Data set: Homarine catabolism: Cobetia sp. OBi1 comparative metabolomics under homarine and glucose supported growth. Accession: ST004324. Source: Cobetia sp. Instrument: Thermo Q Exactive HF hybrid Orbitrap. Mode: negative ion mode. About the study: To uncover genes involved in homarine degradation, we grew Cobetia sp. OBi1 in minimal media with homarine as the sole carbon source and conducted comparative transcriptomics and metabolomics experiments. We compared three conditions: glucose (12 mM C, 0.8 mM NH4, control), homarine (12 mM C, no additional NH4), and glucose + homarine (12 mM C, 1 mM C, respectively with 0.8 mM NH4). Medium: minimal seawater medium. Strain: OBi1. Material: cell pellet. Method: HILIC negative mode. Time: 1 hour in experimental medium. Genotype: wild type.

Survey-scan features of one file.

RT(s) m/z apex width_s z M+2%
852 108.039 6.5e4 8 - -
852 115.014 5.9e4 82 - -
853 142.050 9.6e4 5 - -
853 122.526 8.7e4 9 - -
853 212.876 6.7e4 16 - -
853 61.005 5.3e4 11 - -
853 123.008 4.8e4 9 - -
855 114.935 2.4e5 29 - -
855 288.987 1.2e5 4 - -
855 282.953 6.2e4 11 - -
855 371.539 3.4e4 6 - -
856 409.002 2.1e5 13 - -
856 264.943 1.5e5 5 - -
856 528.951 9.2e4 8 - -
856 94.029 7.3e4 25 - -
856 212.131 5.4e4 11 - -
856 176.933 5.0e4 6 - -
856 116.071 3.4e4 45 - -
856 212.989 3.4e4 8 - -
857 294.994 2.5e5 7 - -
857 184.985 9.2e4 34 - -
857 372.972 9.0e4 5 - -
857 293.998 8.4e4 9 - -
857 684.972 4.9e4 4 - -
858 252.915 1.6e5 8 - -
858 336.859 1.3e5 11 - -
858 492.880 5.0e4 11 - -
858 147.030 4.9e4 5 - -
858 358.841 4.0e4 11 - -
858 156.996 3.9e4 21 - -
858 456.809 2.8e4 9 - -
859 238.891 9.7e4 12 - -
859 166.974 8.4e4 13 - -
859 116.024 7.8e4 13 - -
859 202.073 6.6e4 11 - -
859 348.903 5.2e4 11 - -
859 272.922 4.1e4 4 - -
859 153.030 4.0e4 25 - -
859 178.062 3.0e4 11 - -
860 117.928 1.2e5 12 - -
860 205.035 3.2e4 10 - -
860 402.995 2.9e4 34 - -
861 299.089 4.1e4 8 - -
861 149.008 4.0e4 16 - -
861 236.912 3.8e4 19 - -
861 99.044 3.5e4 34 - -
861 102.019 2.7e4 17 - -
862 95.975 5.5e4 82 - -
862 260.874 4.4e4 13 - -
863 78.958 1.3e5 104 - -
863 274.897 3.6e4 26 - -
864 237.125 6.9e4 74 - -
864 61.017 5.5e4 24 - -
864 133.013 4.5e4 45 - -
865 212.134 4.0e4 10 - -
867 132.029 5.3e4 53 - -
868 158.934 1.4e5 32 - -
868 126.991 6.9e4 9 - -
868 195.051 5.7e4 40 - -
868 216.919 3.6e4 27 - -
869 276.973 3.8e4 13 - -
869 275.018 3.5e4 26 - -
869 139.975 2.8e4 20 - -
870 157.011 8.3e4 80 - -
870 224.906 5.4e4 36 - -
870 79.029 3.0e4 8 - -
872 100.985 2.7e5 43 - -
872 189.040 6.3e4 10 - -
872 221.154 2.8e4 23 - -
873 290.968 3.5e4 10 - -
873 354.044 3.1e4 9 - -
874 173.009 9.3e4 12 - -
876 122.035 2.5e5 7 - -
876 76.987 2.2e5 4 - -
876 66.009 1.9e5 5 - -
876 76.003 1.4e5 5 - -
876 69.008 1.4e5 7 - -
876 140.046 7.2e4 7 - -
876 138.030 6.7e4 9 - -
876 129.018 4.8e4 17 - -
876 119.035 4.6e4 15 - -
876 350.861 3.9e4 49 - -
876 61.027 3.9e4 13 - -
876 151.051 3.1e4 29 - -
876 167.057 3.1e4 7 - -
876 93.045 3.1e4 22 - -
876 154.061 2.8e4 22 - -
876 125.071 2.7e4 18 - -
878 141.000 1.7e5 97 - -
878 68.024 8.4e4 16 - -
878 148.112 7.2e4 29 - -
878 283.639 6.5e4 243 - -
878 235.122 5.0e4 51 - -
878 61.008 4.7e4 8 - -
878 283.629 4.6e4 56 - -
878 96.019 3.1e4 14 - -
878 211.063 3.0e4 24 - -
879 93.020 8.7e4 12 - -
879 118.951 3.8e4 125 - -
880 100.003 9.4e4 127 - -
880 61.017 5.1e4 10 - -
880 165.041 2.7e4 76 - -
881 122.035 2.2e5 4 - -
881 192.911 5.7e4 38 - -
881 61.036 5.4e4 111 - -
881 212.134 5.2e4 13 - -
882 80.916 2.0e5 4 - -
882 78.918 1.5e5 4 - -
882 132.867 9.0e4 4 - -
882 141.066 8.8e4 5 - -
882 102.055 7.6e4 33 - -
882 208.934 7.1e4 6 - -
882 169.051 4.6e4 17 - -
882 122.071 3.3e4 21 - -
882 170.027 3.0e4 17 - -
882 274.881 3.0e4 26 - -
882 317.848 2.9e4 10 - -
882 200.057 2.8e4 27 - -
882 158.035 2.7e4 24 - -
883 175.024 9.7e4 11 - -
883 236.870 7.9e4 28 - -
883 102.019 3.4e4 86 - -
883 300.980 3.2e4 56 - -
883 63.961 2.8e4 29 - -
884 272.884 2.3e5 108 - -
884 161.893 5.2e4 27 - -
884 196.903 4.6e4 36 - -
885 242.873 8.0e4 26 - -
886 240.871 1.8e5 28 - -
886 164.895 5.8e4 27 - -
886 318.849 5.7e4 25 - -
886 78.972 3.5e4 81 - -
887 166.054 1.5e5 204 - -
887 162.893 1.3e5 27 - -
887 442.018 9.2e4 18 - -
887 239.872 7.6e4 29 - -
887 156.894 7.5e4 29 - -
887 94.004 6.5e4 6 - -
887 158.892 5.2e4 23 - -
887 132.019 3.1e4 26 - -
887 312.850 3.0e4 19 - -
888 238.870 1.3e5 29 - -
888 234.872 1.1e5 28 - -
888 160.892 9.0e4 24 - -
888 159.893 8.0e4 30 - -
888 209.009 7.1e4 12 - -
890 122.035 2.4e5 10 - -
890 237.871 1.2e5 31 - -
890 326.043 3.2e4 8 - -
890 169.098 2.7e4 54 - -
890 95.060 2.7e4 25 - -
892 214.082 1.4e5 15 - -
892 104.024 5.5e4 11 - -
892 148.062 2.7e4 11 - -
892 84.044 2.7e4 9 - -
893 146.097 2.8e4 32 - -
894 235.954 7.1e4 68 - -
894 316.848 3.3e4 26 - -
895 90.009 1.9e5 16 - -
895 386.034 6.1e4 9 - -
895 155.946 3.8e4 45 - -
895 155.036 2.8e4 15 - -
896 122.035 2.5e5 50 - -
896 130.040 1.9e5 24 - -
896 174.078 3.5e4 38 - -
896 115.029 3.4e4 47 - -
896 177.041 2.8e4 33 - -
896 61.007 2.8e4 12 - -
897 212.132 4.7e4 54 - -
897 315.849 3.4e4 24 - -
897 172.051 2.8e4 12 - -
898 174.946 4.4e4 70 - -
898 61.027 3.9e4 21 - -
898 292.891 2.7e4 12 - -
900 140.965 6.1e4 24 - -
900 107.037 4.7e4 19 - -
900 61.009 3.1e4 19 - -
900 188.093 2.7e4 10 - -
901 205.073 3.0e4 62 - -
902 196.062 3.2e4 37 - -
902 167.057 2.8e4 33 - -
902 180.077 2.8e4 48 - -
904 183.004 2.8e4 13 - -
905 90.970 2.1e5 56 - -
907 98.966 1.4e5 18 - -
907 141.030 3.3e4 37 - -
908 122.967 8.4e4 48 - -
910 126.030 2.9e4 38 - -
912 134.972 2.9e4 55 - -
914 178.903 3.7e4 35 - -
916 61.001 1.7e5 6 - -
918 134.894 1.2e5 5 - -
918 85.040 3.3e4 19 - -
919 118.926 6.5e4 83 - -
919 93.019 3.7e4 14 - -
920 74.993 1.3e5 81 - -
920 61.027 3.5e4 41 - -
920 108.044 2.8e4 18 - -
921 195.906 1.5e5 118 1 -
921 117.045 2.9e4 41 - -
